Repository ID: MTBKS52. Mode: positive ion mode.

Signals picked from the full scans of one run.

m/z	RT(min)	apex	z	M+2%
128.961	9.83	3.2e1	-	-
101.074	9.83	8.1e0	-	-
154.999	9.85	2.2e1	-	-
113.018	9.86	1.1e1	-	-
117.961	9.86	1.0e1	-	-
101.507	9.86	5.1e0	-	-
114.971	9.87	5.1e0	-	-
138.000	9.87	4.1e0	-	-
112.519	9.88	1.0e1	-	-
144.980	9.88	6.1e0	-	-
128.952	9.89	4.1e1	-	-
102.027	9.89	6.1e0	-	-
202.007	9.89	4.7e0	-	-
102.094	9.89	1.4e1	-	-
110.518	9.89	4.1e0	-	-
111.985	9.91	1.4e1	-	-
140.956	9.91	5.1e0	-	-
101.015	9.92	4.1e0	-	-
112.969	9.93	8.1e0	-	-
100.011	9.93	8.1e0	-	-
102.088	9.94	9.1e0	-	-
186.960	9.94	3.3e1	-	-
201.010	9.95	2.5e1	-	-
115.968	9.96	2.1e1	-	-
169.981	9.98	1.2e1	-	-
102.133	9.99	5.1e0	-	-
185.989	10.00	1.1e1	-	-
127.974	10.00	7.1e0	-	-
102.013	10.00	7.1e0	-	-
130.971	10.00	3.2e1	-	-
111.985	10.01	1.6e1	-	-
113.015	10.01	1.2e1	-	-
182.983	10.02	3.0e1	-	-
143.956	10.02	1.4e1	-	-
101.511	10.02	5.1e0	-	-
107.073	10.02	4.1e0	-	-
110.019	10.03	2.7e1	-	-
156.988	10.03	1.2e1	-	-
112.522	10.03	1.1e1	-	-
241.885	10.04	1.4e1	-	-
130.967	10.05	3.4e1	-	-
139.996	10.05	2.3e1	-	-
100.510	10.05	2.2e1	-	-
184.989	10.07	1.8e1	-	-
130.971	10.11	2.6e1	-	-
154.997	10.11	2.7e1	-	-
110.022	10.11	2.6e1	-	-
102.123	10.11	6.1e0	-	-
100.962	10.11	5.1e0	-	-
153.125	10.12	4.1e0	-	-
149.027	10.12	4.1e0	-	-
128.032	10.12	3.0e0	-	-
140.993	10.14	9.1e0	-	-
158.007	10.16	1.2e1	-	-
128.954	10.17	3.0e1	-	-
497.309	10.17	2.5e1	-	-
366.142	10.17	1.1e1	-	-
101.511	10.17	7.8e0	-	-
147.966	10.17	5.1e0	-	-
111.523	10.18	2.1e1	-	-
261.227	10.18	1.1e1	-	-
137.997	10.18	5.1e0	-	-
730.280	10.19	1.8e1	-	-
112.958	10.19	8.0e0	-	-
165.993	10.20	8.1e0	-	-
116.981	10.20	5.1e0	-	-
154.997	10.22	2.4e1	-	-
367.152	10.22	1.8e1	-	-
169.977	10.22	8.1e0	-	-
111.986	10.22	7.1e0	-	-
360.299	10.22	7.1e0	-	-
143.960	10.22	1.6e1	-	-
142.965	10.22	4.6e0	-	-
731.279	10.23	1.5e1	-	-
337.266	10.23	8.1e0	-	-
102.129	10.23	5.1e0	-	-
699.350	10.25	2.5e1	-	-
115.970	10.25	2.1e1	-	-
125.974	10.25	7.5e0	-	-
117.938	10.25	4.1e0	-	-
127.970	10.26	4.1e0	-	-
186.968	10.27	3.0e1	-	-
694.417	10.27	2.6e1	-	-
260.890	10.28	5.1e0	-	-
112.522	10.29	8.4e0	-	-
137.975	10.29	7.1e0	-	-
142.962	10.30	8.1e0	-	-
366.366	10.30	6.1e0	-	-
109.970	10.30	4.1e0	-	-
476.278	10.31	3.5e1	-	-
368.145	10.31	1.0e1	-	-
100.013	10.31	8.9e0	-	-
124.961	10.32	4.1e0	-	-
366.648	10.33	5.3e0	-	-
139.989	10.34	2.6e1	-	-
112.960	10.34	1.1e1	-	-
101.506	10.34	6.1e0	-	-
367.150	10.35	1.7e1	-	-
169.984	10.36	1.6e1	-	-
141.002	10.37	9.1e0	-	-
223.992	10.37	4.1e0	-	-
162.995	10.37	3.4e0	-	-
241.892	10.38	1.3e1	-	-
521.264	10.39	8.1e0	-	-
568.225	10.39	3.0e0	-	-
130.970	10.40	2.8e1	-	-
143.960	10.41	2.4e1	-	-
391.276	10.41	4.1e0	-	-
184.993	10.42	2.0e1	-	-
107.072	10.42	6.1e0	-	-
113.016	10.43	1.3e1	-	-
117.961	10.43	7.1e0	-	-
110.020	10.44	3.4e1	-	-
519.325	10.44	4.3e1	-	-
367.147	10.44	2.9e1	-	-
156.986	10.44	1.0e1	-	-
102.033	10.44	6.9e0	-	-
659.365	10.45	2.3e1	-	-
309.212	10.45	8.1e0	-	-
101.071	10.45	8.1e0	-	-
243.892	10.45	5.1e0	-	-
367.153	10.46	2.9e1	-	-
261.228	10.46	2.8e1	-	-
111.521	10.46	1.9e1	-	-
102.094	10.47	2.2e1	-	-
335.265	10.49	3.3e1	-	-
128.955	10.50	2.8e1	-	-
128.956	10.51	3.2e1	-	-
101.075	10.51	9.0e0	-	-
117.965	10.52	8.1e0	-	-
569.255	10.54	6.1e0	-	-
101.015	10.54	5.1e0	-	-
130.969	10.55	2.4e1	-	-
111.521	10.55	1.8e1	-	-
243.212	10.55	6.1e0	-	-
101.509	10.55	4.8e0	-	-
182.192	10.55	4.1e0	-	-
286.121	10.55	4.8e0	-	-
245.902	10.55	4.1e0	-	-
183.994	10.55	4.1e0	-	-
477.279	10.57	2.2e1	-	-
165.990	10.57	7.1e0	-	-
617.243	10.58	8.1e0	-	-
171.155	10.58	4.1e0	-	-
366.375	10.59	7.1e0	-	-
100.010	10.59	6.1e0	-	-
102.138	10.59	4.1e0	-	-
113.019	10.60	7.1e0	-	-
367.655	10.60	8.1e0	-	-
100.509	10.61	2.4e1	-	-
102.013	10.63	5.1e0	-	-
101.507	10.63	4.1e0	-	-
468.303	10.64	5.1e0	-	-
453.242	10.65	4.1e0	-	-
182.987	10.66	2.2e1	-	-
140.969	10.66	9.1e0	-	-
115.966	10.68	2.1e1	-	-
117.933	10.68	3.0e0	-	-
158.006	10.69	1.6e1	-	-
169.979	10.69	7.1e0	-	-
452.237	10.70	8.1e0	-	-
184.989	10.71	1.9e1	-	-
335.257	10.71	1.6e1	-	-
171.152	10.71	5.1e0	-	-
110.526	10.71	4.1e0	-	-
694.413	10.71	3.5e1	-	-
113.019	10.71	1.3e1	-	-
130.971	10.72	2.6e1	-	-
367.149	10.72	1.7e1	-	-
185.983	10.72	9.1e0	-	-
137.994	10.72	5.1e0	-	-
286.114	10.73	4.6e0	-	-
128.956	10.77	2.8e1	-	-
115.972	10.77	2.0e1	-	-
110.520	10.77	6.1e0	-	-
139.991	10.78	3.7e1	-	-
100.511	10.78	3.1e1	-	-
182.989	10.78	2.3e1	-	-
143.965	10.79	2.0e1	-	-
130.965	10.79	1.4e1	-	-
111.982	10.81	1.3e1	-	-
187.956	10.81	3.8e0	-	-
130.006	10.81	3.5e0	-	-
159.968	10.82	1.1e1	-	-
477.275	10.82	1.4e1	-	-
102.036	10.83	5.1e0	-	-
128.953	10.84	2.9e1	-	-
142.964	10.84	9.5e0	-	-
101.014	10.84	5.1e0	-	-
112.520	10.86	1.4e1	-	-
201.007	10.86	1.4e1	-	-
147.963	10.86	4.7e0	-	-
101.508	10.87	7.7e0	-	-
115.964	10.87	1.6e1	-	-
135.114	10.87	4.1e0	-	-
113.963	10.88	3.9e1	-	-
139.993	10.88	2.7e1	-	-
145.958	10.88	9.1e0	-	-
366.376	10.90	1.2e1	-	-
113.018	10.91	1.5e1	-	-
117.961	10.91	1.0e1	-	-
142.977	10.93	8.0e0	-	-
139.987	10.93	3.7e1	-	-
154.967	10.93	7.9e0	-	-
159.977	10.93	7.1e0	-	-
171.152	10.93	4.1e0	-	-
107.071	10.94	6.1e0	-	-
139.017	10.96	5.1e0	-	-
154.999	10.97	2.1e1	-	-
201.013	10.98	1.2e1	-	-
100.952	10.98	3.0e0	-	-
143.964	10.98	2.2e1	-	-
128.949	10.98	1.9e1	-	-
348.135	10.99	9.1e0	-	-
110.525	10.99	6.1e0	-	-
320.101	10.99	4.1e0	-	-
334.255	11.00	2.7e1	-	-
115.967	11.00	2.0e1	-	-
158.009	11.00	7.5e0	-	-
126.969	11.00	5.1e0	-	-
170.971	11.00	4.1e0	-	-
130.967	11.01	1.8e1	-	-
241.890	11.01	1.6e1	-	-
366.371	11.01	9.1e0	-	-
102.011	11.01	5.1e0	-	-
139.991	11.02	3.2e1	-	-
117.965	11.02	1.1e1	-	-
169.990	11.02	6.8e0	-	-
101.510	11.03	8.1e0	-	-
111.985	11.04	1.5e1	-	-
101.969	11.04	5.1e0	-	-
114.014	11.04	5.1e0	-	-
330.137	11.04	4.1e0	-	-
201.011	11.04	1.8e1	-	-
165.983	11.04	8.5e0	-	-
128.956	11.05	2.3e1	-	-
154.993	11.05	1.9e1	-	-
110.516	11.05	5.1e0	-	-
101.073	11.07	1.0e1	-	-
506.265	11.08	1.1e1	1	-
102.130	11.08	5.6e0	-	-
258.887	11.09	7.3e0	-	-
278.894	11.09	4.1e0	-	-
155.000	11.10	2.8e1	-	-
505.251	11.10	2.7e1	-	-
140.997	11.10	1.7e1	-	-
182.987	11.11	2.1e1	-	-
100.014	11.11	1.0e1	-	-
775.429	11.11	5.1e0	-	-
366.378	11.12	1.4e1	-	-
165.995	11.12	9.1e0	-	-
101.008	11.12	5.1e0	-	-
143.001	11.13	8.1e0	-	-
243.890	11.13	7.1e0	-	-
102.133	11.13	4.7e0	-	-
111.523	11.14	2.7e1	-	-
505.262	11.14	2.3e1	-	-
633.199	11.14	1.4e1	-	-
117.969	11.14	7.1e0	-	-
145.954	11.15	1.7e1	-	-
101.069	11.15	1.1e1	-	-
558.166	11.15	7.1e0	-	-
130.971	11.16	2.3e1	-	-
101.013	11.17	6.1e0	-	-
579.283	11.18	4.1e1	1	-
201.007	11.18	1.8e1	-	-
241.886	11.18	1.5e1	-	-
140.994	11.19	1.4e1	-	-
114.976	11.19	6.5e0	-	-
601.257	11.19	5.1e0	-	-
144.996	11.19	5.1e0	-	-
479.293	11.20	1.9e1	-	-
111.982	11.20	1.2e1	-	-
139.988	11.21	3.6e1	-	-
561.261	11.23	8.1e0	-	-
125.971	11.23	7.8e0	-	-
635.199	11.24	1.8e1	-	-
141.000	11.25	2.0e1	-	-
114.963	11.25	4.1e0	-	-
480.293	11.25	3.0e0	-	-
267.173	11.26	4.1e0	-	-
115.969	11.26	2.4e1	-	-
101.072	11.27	1.3e1	-	-
156.992	11.27	1.0e1	-	-
149.035	11.27	5.1e0	-	-
139.992	11.28	3.8e1	-	-
184.989	11.29	2.2e1	-	-
100.014	11.29	1.1e1	-	-
117.960	11.29	1.1e1	-	-
561.182	11.31	1.6e1	-	-
165.993	11.31	6.1e0	-	-
596.316	11.31	6.1e0	-	-
337.273	11.31	1.5e1	-	-
137.983	11.31	9.1e0	-	-
144.979	11.31	8.4e0	-	-
102.130	11.31	4.1e0	-	-
247.055	11.32	4.1e0	-	-
127.978	11.32	3.0e0	-	-
527.241	11.33	1.7e1	-	-
243.886	11.33	9.1e0	-	-
102.033	11.33	4.1e0	-	-
470.251	11.34	2.3e1	-	-
100.011	11.34	1.2e1	-	-
128.952	11.35	1.7e1	-	-
561.258	11.35	1.0e1	-	-
158.003	11.35	9.5e0	-	-
112.965	11.35	7.4e0	-	-
101.973	11.35	3.6e0	-	-
143.963	11.36	2.6e1	-	-
185.991	11.37	1.0e1	-	-
140.996	11.37	1.6e1	-	-
241.880	11.37	1.1e1	-	-
102.091	11.37	1.0e1	-	-
256.917	11.37	5.1e0	-	-
184.991	11.38	1.9e1	-	-
334.251	11.38	1.5e1	-	-
337.279	11.38	9.1e0	-	-
113.019	11.39	1.6e1	-	-
142.996	11.39	1.0e1	-	-
159.976	11.39	9.6e0	-	-
139.990	11.40	3.7e1	-	-
580.273	11.40	2.4e1	-	-
601.260	11.40	9.1e0	-	-
561.277	11.41	1.4e1	-	-
223.992	11.41	1.1e1	-	-
452.245	11.42	1.9e1	-	-
637.186	11.42	7.7e0	-	-
125.976	11.42	5.6e0	-	-
158.963	11.42	3.5e1	-	-
460.261	11.42	5.1e0	-	-
110.523	11.42	5.1e0	-	-
115.967	11.44	2.2e1	-	-
489.265	11.44	1.4e1	-	-
366.369	11.44	1.3e1	-	-
169.983	11.44	5.1e0	-	-
155.003	11.45	2.4e1	-	-
522.278	11.48	3.2e1	-	-
453.254	11.48	1.4e1	-	-
559.164	11.48	1.1e1	-	-
601.282	11.48	8.1e0	-	-
580.290	11.49	1.2e1	-	-
529.230	11.49	6.1e0	-	-
101.973	11.49	3.5e0	-	-
354.285	11.50	1.6e1	-	-
102.014	11.50	4.1e0	-	-
143.962	11.52	3.1e1	-	-
469.232	11.53	3.9e1	-	-
112.953	11.53	5.1e0	-	-
453.068	11.53	3.0e0	-	-
281.091	11.54	5.1e0	-	-
182.190	11.54	4.0e0	-	-
333.241	11.55	3.5e1	-	-
100.011	11.55	1.0e1	-	-
334.259	11.55	1.0e1	-	-
507.269	11.56	1.4e1	-	-
558.166	11.56	1.3e1	-	-
229.047	11.56	9.1e0	-	-
182.985	11.57	2.5e1	-	-
128.959	11.58	1.9e1	-	-
153.959	11.58	4.1e0	-	-
337.276	11.59	2.4e1	-	-
489.258	11.59	1.1e1	-	-
488.263	11.60	1.8e1	-	-
243.892	11.60	1.1e1	-	-
111.979	11.60	1.0e1	-	-
114.972	11.60	8.1e0	-	-
138.990	11.60	5.1e0	-	-
130.969	11.61	1.8e1	-	-
470.245	11.61	1.0e1	-	-
165.990	11.61	9.1e0	-	-
102.036	11.61	7.1e0	-	-
100.959	11.62	7.1e0	-	-
100.014	11.63	1.7e1	-	-
182.192	11.63	5.1e0	-	-
637.222	11.63	5.1e0	-	-
501.262	11.63	4.1e0	-	-
143.962	11.64	2.3e1	-	-
522.286	11.64	3.6e1	-	-
117.962	11.64	1.3e1	-	-
101.072	11.64	1.1e1	-	-
163.992	11.64	5.1e0	-	-
126.968	11.66	6.1e0	-	-
110.520	11.66	6.1e0	-	-
284.927	11.66	3.1e0	-	-
137.967	11.67	9.1e0	-	-
115.969	11.68	2.1e1	-	-
101.512	11.68	6.1e0	-	-
125.969	11.69	7.1e0	-	-
112.959	11.69	5.5e0	-	-
261.224	11.70	1.2e1	-	-
167.990	11.70	5.1e0	-	-
101.965	11.70	6.1e0	-	-
147.980	11.70	4.1e0	-	-
333.161	11.70	4.1e0	-	-
186.001	11.71	4.1e0	-	-
114.975	11.72	9.1e0	-	-
140.960	11.72	8.3e0	-	-
532.343	11.73	8.1e0	-	-
158.961	11.74	3.3e1	-	-
143.964	11.74	3.1e1	-	-
